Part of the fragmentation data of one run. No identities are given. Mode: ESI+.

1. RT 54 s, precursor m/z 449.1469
Main peaks (10-100%)	393.087, 449.151, 337.024
Other peaks (0-10%)	260.991

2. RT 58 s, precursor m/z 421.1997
Main peaks (10-100%)	421.198
Other peaks (0-10%)	361.199, 256.972, 287.149, 341.268, 153.074, 403.215, 361.278, 379.207, 257.004, 143.104

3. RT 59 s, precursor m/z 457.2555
Main peaks (10-100%)	457.256, 161.132, 133.100, 119.085, 59.062, 337.205
Other peaks (0-10%)	355.215, 135.080, 159.115, 175.110

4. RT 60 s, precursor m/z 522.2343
Main peaks (10-100%)	449.149, 393.085, 337.024, 505.219
Other peaks (0-10%)	444.250, 260.992, 462.265, 466.180

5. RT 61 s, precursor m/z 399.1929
Main peaks (10-100%)	343.131, 399.195, 119.085, 287.068, 227.046
Other peaks (0-10%)	338.969, 235.148, 283.110, 256.964, 175.014, 83.051

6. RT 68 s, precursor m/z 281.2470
Main peaks (10-100%)	151.027, 150.026, 149.022, 281.249, 135.081, 263.240, 207.092
Other peaks (0-10%)	107.087, 245.226, 57.072, 119.086, 129.055, 122.030, 57.040, 133.063, 81.071, 180.977, 95.086

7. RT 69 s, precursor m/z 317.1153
Main peaks (10-100%)	317.116, 300.259, 282.251, 256.963
Other peaks (0-10%)	274.972, 246.228, 264.247, 254.255, 148.119, 57.072, 196.949, 300.221, 299.266, 69.073, 256.264, 190.164, 154.931, 81.073

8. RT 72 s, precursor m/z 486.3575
Main peaks (10-100%)	486.355, 88.112, 399.249
Other peaks (0-10%)	469.363, 299.163, 399.267, 88.074

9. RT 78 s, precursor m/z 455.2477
Main peaks (10-100%)	455.244, 119.084, 438.348, 284.175, 366.324, 384.334
Other peaks (0-10%)	397.195, 133.063, 59.064, 391.364, 133.084, 446.837, 175.112, 401.346, 177.113, 304.151, 105.109

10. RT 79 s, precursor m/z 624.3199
Main peaks (10-100%)	542.320, 624.324, 483.246, 566.322, 461.203, 564.300, 104.106, 507.250
Other peaks (0-10%)	184.072

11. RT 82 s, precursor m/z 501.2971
Main peaks (10-100%)	501.296, 59.063
Other peaks (0-10%)	456.252, 442.235, 374.971, 419.208, 353.182, 120.086, 119.095, 249.109

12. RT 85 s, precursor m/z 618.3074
Main peaks (10-100%)	618.310, 558.289, 502.261
Other peaks (0-10%)	104.108, 455.186, 319.195, 499.216, 542.322, 443.187, 473.196, 582.284, 337.208, 296.066, 483.247

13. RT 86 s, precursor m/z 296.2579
Main peaks (10-100%)	149.022, 296.259, 279.157
Other peaks (0-10%)	205.085, 279.185, 166.006, 240.082, 150.028

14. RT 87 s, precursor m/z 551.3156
Main peaks (10-100%)	551.312, 301.141, 455.188, 492.285, 413.321, 273.181, 184.071, 491.312, 437.732, 362.279
Other peaks (0-10%)	522.269, 512.769, 266.176, 448.255, 439.200, 60.087, 104.108, 491.191

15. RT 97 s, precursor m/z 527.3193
Main peaks (10-100%)	527.317, 510.318, 184.074, 104.107, 517.378, 494.324
Other peaks (0-10%)	502.325, 382.202, 424.248, 312.123, 328.215, 59.065, 299.123, 468.274, 203.007, 368.184, 326.135, 60.084

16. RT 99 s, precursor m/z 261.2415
Main peaks (10-100%)	98.976, 159.031, 141.004, 140.002, 160.035, 261.240, 99.979, 89.061, 56.973, 200.058, 178.048
Other peaks (0-10%)	116.984, 57.073, 100.976, 54.987, 85.102, 201.060

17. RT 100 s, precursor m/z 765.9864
Main peaks (10-100%)	518.321, 459.247, 519.328, 765.989

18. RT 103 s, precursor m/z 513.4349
Main peaks (10-100%)	328.205, 327.202, 496.393, 133.086, 89.061, 177.112
Other peaks (0-10%)	134.089, 178.115, 457.151, 221.138

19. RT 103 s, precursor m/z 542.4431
Main peaks (10-100%)	542.442, 283.263, 215.128, 483.247
Other peaks (0-10%)	104.106

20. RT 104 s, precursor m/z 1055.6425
Main peaks (10-100%)	1055.647, 560.312, 534.296
Other peaks (0-10%)	501.238, 475.223, 518.322

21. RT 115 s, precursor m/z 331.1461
Main peaks (10-100%)	235.147, 220.124, 331.146, 205.100, 223.147

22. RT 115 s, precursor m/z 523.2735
Main peaks (10-100%)	184.073, 505.350, 185.076, 104.107
Other peaks (0-10%)	105.111, 124.999, 340.294

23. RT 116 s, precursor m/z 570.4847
Main peaks (10-100%)	371.228, 133.085, 177.111, 89.060, 553.433
Other peaks (0-10%)	327.201, 221.138, 283.175

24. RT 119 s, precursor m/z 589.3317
Main peaks (10-100%)	589.328, 59.062, 575.420
Other peaks (0-10%)	426.334, 504.337, 485.188, 532.331, 529.194, 531.276, 554.450, 445.265, 469.246, 554.373, 587.436, 531.155

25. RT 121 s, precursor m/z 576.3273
Main peaks (10-100%)	576.328, 531.274, 119.085, 88.112
Other peaks (0-10%)	397.201, 263.127, 133.063, 520.344, 411.177, 307.115, 516.358, 433.155, 184.073

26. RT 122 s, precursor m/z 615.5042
Main peaks (10-100%)	416.259, 415.255, 133.085, 598.461, 177.111, 533.344, 89.060, 134.089, 474.267
Other peaks (0-10%)	555.323, 221.138, 178.116, 372.232, 452.227, 613.503, 371.227

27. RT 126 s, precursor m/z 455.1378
Main peaks (10-100%)	455.136, 340.206
Other peaks (0-10%)	133.085, 348.720, 437.431, 124.085, 415.259, 348.738, 177.112, 309.204, 89.059, 212.237, 146.090

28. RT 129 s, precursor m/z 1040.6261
Main peaks (10-100%)	510.356, 553.258, 1040.624

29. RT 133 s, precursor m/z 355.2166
Main peaks (10-100%)	295.195, 313.205
Other peaks (0-10%)	355.216, 331.216

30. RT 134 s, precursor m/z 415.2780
Main peaks (10-100%)	295.195, 313.205, 415.282
Other peaks (0-10%)	355.216, 119.085, 355.251

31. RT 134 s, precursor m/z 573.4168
Main peaks (10-100%)	573.418, 453.185
Other peaks (0-10%)	471.194, 119.085, 532.177, 471.220, 546.360, 513.206

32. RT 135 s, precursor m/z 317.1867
Main peaks (10-100%)	317.186, 256.965
Other peaks (0-10%)	299.190, 274.976, 196.914, 98.977, 135.116, 300.266, 255.230, 240.242

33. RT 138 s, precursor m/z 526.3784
Main peaks (10-100%)	526.378, 184.073, 185.076, 186.077
Other peaks (0-10%)	508.367, 124.999

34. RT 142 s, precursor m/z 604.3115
Main peaks (10-100%)	546.354, 604.314, 487.281
Other peaks (0-10%)	321.211, 322.214, 341.305, 146.980

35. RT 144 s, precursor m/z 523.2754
Main peaks (10-100%)	403.214, 523.273, 184.073, 506.364, 463.227, 59.063
Other peaks (0-10%)	104.107, 505.347, 185.076, 327.202, 481.232, 421.224, 463.313, 235.148

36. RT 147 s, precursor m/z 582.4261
Main peaks (10-100%)	524.370, 441.765, 184.072
Other peaks (0-10%)	506.364, 582.425, 300.290

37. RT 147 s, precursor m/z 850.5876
Main peaks (10-100%)	850.591, 546.353, 465.235, 487.280
Other peaks (0-10%)	568.334

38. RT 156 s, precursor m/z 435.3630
Main peaks (10-100%)	239.149, 133.086, 89.061, 403.317, 177.112, 229.003
Other peaks (0-10%)	377.134

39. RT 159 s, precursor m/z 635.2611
Main peaks (10-100%)	553.256, 184.072, 89.058

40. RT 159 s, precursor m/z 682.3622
Main peaks (10-100%)	682.364, 637.307, 581.244
Other peaks (0-10%)	525.182

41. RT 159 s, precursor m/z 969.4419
Main peaks (10-100%)	969.452, 659.289, 651.300, 643.316
Other peaks (0-10%)	660.290, 651.803, 661.325, 644.322

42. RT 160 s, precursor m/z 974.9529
Main peaks (10-100%)	637.307, 659.289, 974.961, 638.310, 654.332, 660.291, 581.244
Other peaks (0-10%)	655.336

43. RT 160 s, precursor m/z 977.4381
Main peaks (10-100%)	659.289, 977.441, 660.293

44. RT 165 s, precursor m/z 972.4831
Main peaks (10-100%)	637.307, 654.333, 638.309, 972.485, 581.244
Other peaks (0-10%)	655.338

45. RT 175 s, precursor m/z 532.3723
Main peaks (10-100%)	119.085, 532.375, 120.088, 473.301, 133.064, 398.205
Other peaks (0-10%)	412.184, 134.067, 307.117, 308.121, 397.201

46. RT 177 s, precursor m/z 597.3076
Main peaks (10-100%)	597.310, 455.135
Other peaks (0-10%)	59.063, 537.281, 269.135

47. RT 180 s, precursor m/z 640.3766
Main peaks (10-100%)	640.375, 102.127, 584.252
Other peaks (0-10%)	539.256, 623.389, 583.248, 541.256, 622.456

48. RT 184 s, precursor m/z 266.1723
Main peaks (10-100%)	266.172, 150.026, 149.022
Other peaks (0-10%)	192.958, 206.090, 121.026, 248.242, 122.030, 88.112, 69.073

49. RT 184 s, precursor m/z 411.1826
Main peaks (10-100%)	411.181, 133.064, 329.246, 351.302, 393.377, 379.325
Other peaks (0-10%)	277.116, 109.030, 249.218, 59.061

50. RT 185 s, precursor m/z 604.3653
Main peaks (10-100%)	604.358, 546.356, 587.330, 74.100, 484.197, 531.262, 544.143, 427.301, 386.171
Other peaks (0-10%)	587.419, 119.084, 391.199, 484.181

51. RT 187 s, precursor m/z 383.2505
Main peaks (10-100%)	323.225, 341.236, 383.253
Other peaks (0-10%)	301.140

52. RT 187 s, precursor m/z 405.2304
Main peaks (10-100%)	405.229, 323.226
Other peaks (0-10%)	341.236, 364.252, 345.216, 322.209, 387.328

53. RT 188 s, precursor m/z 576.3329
Main peaks (10-100%)	576.338, 531.272, 119.083
Other peaks (0-10%)	517.309, 184.075, 263.131, 397.205, 363.173, 517.274, 542.918, 59.062, 133.068, 131.048

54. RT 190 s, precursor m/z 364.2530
Main peaks (10-100%)	323.226, 341.236, 329.296, 347.308
Other peaks (0-10%)	359.248, 255.258, 322.192

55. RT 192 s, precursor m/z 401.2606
Main peaks (10-100%)	312.296, 311.294, 341.094, 323.226
Other peaks (0-10%)	401.265, 152.059

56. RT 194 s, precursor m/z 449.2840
Main peaks (10-100%)	367.282, 389.262, 449.284, 104.993
Other peaks (0-10%)	407.269, 315.225

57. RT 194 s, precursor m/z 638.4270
Main peaks (10-100%)	638.429, 582.246, 581.241, 621.310, 526.186, 59.062, 337.020
Other peaks (0-10%)	393.089, 338.033, 394.090, 331.247, 329.248, 525.183

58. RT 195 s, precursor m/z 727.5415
Main peaks (10-100%)	667.522, 443.270, 309.211
Other peaks (0-10%)	727.543, 383.248, 327.222

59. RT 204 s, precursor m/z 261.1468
Main peaks (10-100%)	98.975, 141.004, 160.039, 140.002, 99.978, 159.031, 158.996
Other peaks (0-10%)	178.050, 220.098, 140.963, 201.061, 140.976, 200.060

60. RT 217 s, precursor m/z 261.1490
Main peaks (10-100%)	98.975, 140.000, 99.981, 158.998, 141.004, 160.035, 159.031, 176.936
Other peaks (0-10%)	140.966, 177.041, 141.038, 117.022

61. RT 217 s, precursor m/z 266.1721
Main peaks (10-100%)	266.171, 150.025, 149.022
Other peaks (0-10%)	164.955, 192.961, 192.069, 206.087, 249.194, 224.099, 123.082

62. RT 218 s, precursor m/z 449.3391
Main peaks (10-100%)	59.062

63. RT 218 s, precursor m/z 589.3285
Main peaks (10-100%)	589.329, 59.062
Other peaks (0-10%)	529.137, 59.075, 529.000, 493.395, 529.223, 475.335, 511.138

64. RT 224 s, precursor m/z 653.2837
Main peaks (10-100%)	653.284, 597.220, 541.157
Other peaks (0-10%)	636.329, 409.063, 329.097, 580.265, 485.098, 413.265

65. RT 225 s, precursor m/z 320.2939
Main peaks (10-100%)	320.294, 278.968
Other peaks (0-10%)	278.917, 102.126, 238.935, 149.024, 218.978, 119.091

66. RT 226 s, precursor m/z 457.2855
Main peaks (10-100%)	457.285, 401.225, 323.225, 397.292, 337.242, 345.162, 341.236, 355.250, 397.263, 415.304
Other peaks (0-10%)	289.096, 285.165, 396.919, 173.040, 155.033, 374.952, 251.124

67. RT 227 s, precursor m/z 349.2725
Main peaks (10-100%)	349.272
Other peaks (0-10%)	286.896, 331.304, 331.952, 314.926, 296.913, 129.068, 149.019

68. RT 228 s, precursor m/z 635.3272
Main peaks (10-100%)	635.327, 579.264, 523.204
Other peaks (0-10%)	467.135, 219.173, 361.100, 163.112, 223.053, 241.061, 271.207, 279.116, 577.412, 575.333, 215.137, 417.160, 305.036, 411.073, 547.393

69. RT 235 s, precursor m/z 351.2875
Main peaks (10-100%)	351.287
Other peaks (0-10%)	319.265, 74.099, 334.308, 333.315, 128.959, 99.079, 67.054

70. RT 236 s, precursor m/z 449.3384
Main peaks (10-100%)	59.062, 417.329, 431.392
Other peaks (0-10%)	389.258

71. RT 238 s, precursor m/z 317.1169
Main peaks (10-100%)	256.963, 317.116, 274.976, 257.252
Other peaks (0-10%)	98.976, 172.940, 196.947, 256.882, 159.114, 128.954

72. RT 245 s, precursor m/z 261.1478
Main peaks (10-100%)	98.975, 141.006, 160.036, 159.032, 177.047, 139.999, 99.011, 140.970, 158.998, 99.979
Other peaks (0-10%)	149.027, 140.964, 144.930, 141.037

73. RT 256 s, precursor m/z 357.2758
Main peaks (10-100%)	357.273, 256.964, 341.093, 274.973
Other peaks (0-10%)	143.071, 297.170, 296.954, 339.284, 339.312, 338.871, 297.246, 283.120, 111.045, 214.951, 257.187, 245.192, 88.117, 137.057

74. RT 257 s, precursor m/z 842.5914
Main peaks (10-100%)	842.591, 824.583, 806.572, 184.072, 674.439

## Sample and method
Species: Ovis aries
Run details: dose: none; material: plasma; treatment: untreated control
Project: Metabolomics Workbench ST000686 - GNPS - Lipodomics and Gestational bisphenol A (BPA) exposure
